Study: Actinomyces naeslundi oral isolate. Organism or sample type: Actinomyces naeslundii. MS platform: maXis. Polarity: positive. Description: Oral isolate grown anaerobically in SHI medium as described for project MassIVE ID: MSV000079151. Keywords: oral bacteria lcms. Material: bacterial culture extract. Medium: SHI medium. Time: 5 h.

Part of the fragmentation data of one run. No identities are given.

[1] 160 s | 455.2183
top | 215.1372
mid | 102.0513, 135.1181, 141.1052, 167.0814, 168.0842, 169.1354, 187.8529, 211.9942, 213.0881, 216.1406, 237.0518, 267.1425, 269.1141, 281.9172, 327.0883, 338.1364, 339.3781, 341.2358, 354.1156, 365.0520, 371.3146, 379.2760, 387.9134, 396.1845, 397.7309, 407.4421, 407.8359, 409.9970, 418.0920, 422.1344, 424.3618, 427.5121, 453.1799, 453.4857, 455.2137

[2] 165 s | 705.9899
top | 644.0073
high | 645.0137
mid | 173.1052, 187.0681, 234.1436, 252.0951, 312.8388, 350.0228, 383.3837, 386.2062, 400.1914, 423.2227, 430.2321, 433.2881, 439.4617, 452.4562, 454.2232, 455.9894, 470.1387, 582.0280, 584.8564, 585.0201, 593.9446, 602.0172, 603.0253, 611.9816, 613.2131, 622.0338, 644.0858, 645.1071, 646.0089, 657.3024, 689.9709, 702.7798, 702.8273, 705.9891

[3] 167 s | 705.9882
top | 644.0118
high | 705.9855
mid | 123.9960, 135.0556, 143.0789, 169.1224, 307.2495, 319.2141, 359.7817, 391.0986, 393.9770, 415.1751, 436.6833, 454.8893, 455.9978, 456.9800, 460.8640, 516.0377, 519.5792, 537.6386, 570.2880, 581.2618, 583.0192, 601.6569, 602.0291, 603.0245, 617.7108, 621.6890, 636.9811, 643.1741, 644.1032, 645.0154, 645.9885, 648.1401, 659.2222, 687.2968

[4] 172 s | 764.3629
top | 260.1220
high | 171.0779, 412.1315, 492.8190, 644.0004, 691.2890, 705.9861, 730.2888, 739.9575
mid | 143.0790, 188.1056, 232.9840, 261.1274, 333.9664, 454.6943, 502.8990, 506.4130, 506.7221, 541.2581, 548.7615, 563.2666, 590.7915, 591.2850, 605.2114, 612.2677, 626.7760, 635.4704, 638.2126, 650.8945, 655.2938, 668.9565, 678.9642, 688.3044, 692.7968, 714.7701, 720.9875

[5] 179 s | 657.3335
top | 181.0982, 205.0854, 214.1469, 252.1363, 254.1184, 266.1124, 291.1305, 308.1329, 314.1485, 363.1684, 363.6730, 396.1806, 414.7335, 441.2827, 457.8827, 471.2313, 473.1947, 499.6731, 502.2076, 531.9045, 567.9714, 570.5165, 576.7224, 577.8126, 580.6913, 583.4089, 586.8847, 590.3128, 597.3024, 597.8120, 606.7792, 612.9669, 625.0434, 637.8156
high | 472.2384, 588.2885

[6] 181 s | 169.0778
top | 169.0749
mid | 98.9548, 115.0522, 116.0475, 123.0757, 124.0114, 125.9827, 128.9934, 129.0526, 137.1056, 139.0841, 139.1193, 142.0629, 143.9944, 145.0521, 151.1136, 153.0869, 155.0062, 166.0258, 167.0763

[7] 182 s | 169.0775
top | 169.0751
mid | 98.0580, 105.0668, 115.0515, 116.9324, 120.9937, 122.0885, 123.0449, 125.9872, 128.9554, 128.9848, 133.0647, 136.0566, 139.1287, 140.9492, 142.0637, 143.9922, 145.0569, 146.0389, 152.9565, 154.9963, 155.0805, 163.0848, 167.0620

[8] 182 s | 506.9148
top | 450.2037
high | 143.1152, 450.5363, 451.2046
mid | 169.0966, 169.1302, 213.0962, 235.1252, 236.1058, 265.0907, 266.1221, 299.1409, 318.1097, 324.0252, 340.1961, 364.2006, 399.2126, 400.0840, 410.2186, 411.2148, 412.2243, 415.9745, 419.1750, 432.7746, 435.1501, 441.2074, 450.8560, 450.8871, 457.1929, 461.1679, 462.1938, 462.8530, 469.1985, 477.6945, 493.4156, 504.2387

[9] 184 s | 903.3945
top | 644.0052
high | 283.1066, 645.0090
mid | 279.1938, 280.0806, 335.1641, 363.1722, 381.1659, 420.1904, 476.2299, 506.6684, 549.2093, 550.2413, 557.2277, 577.1049, 585.2610, 622.0151, 630.2037, 645.1293, 649.5638, 652.4340, 691.0432, 717.0386, 720.3465, 724.3582, 726.6364, 753.1556, 759.2852, 764.5038, 835.4847, 872.6299, 877.9172, 894.4641, 899.9185, 900.3843, 901.0891

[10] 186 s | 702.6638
top | 644.0087
high | 645.0119
mid | 135.0001, 155.0880, 171.0822, 173.0767, 238.1193, 242.1160, 260.1210, 270.1632, 284.1807, 301.1269, 323.0374, 325.1512, 352.1485, 391.0792, 416.1695, 430.0754, 432.9320, 436.3550, 442.2980, 494.3666, 511.1351, 512.9549, 527.3154, 534.2250, 547.8999, 553.5319, 594.1826, 594.2262, 601.6544, 612.1394, 627.9874, 638.1021, 642.8213, 679.2599

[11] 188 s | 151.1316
top | 135.1025
high | 134.0950, 136.1063, 151.1316
mid | 93.0682, 103.0549, 105.0689, 107.0737, 116.9325, 120.0795, 127.0124, 128.0178, 132.0032, 134.9516, 136.1250, 137.1103
low | 117.0552, 118.0641

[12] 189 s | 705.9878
top | 644.0051
mid | 101.0725, 155.0905, 171.0431, 171.0782, 171.1134, 188.1053, 197.1298, 260.1216, 264.0452, 314.1780, 318.1444, 394.1985, 399.4196, 414.0812, 414.2233, 431.1905, 437.1245, 446.2339, 450.5027, 461.1805, 470.0137, 513.0405, 533.8432, 536.8593, 538.4883, 552.9514, 589.7714, 602.0269, 606.2792, 626.0538, 645.0182, 680.3128, 702.3739, 703.3527, 704.3057
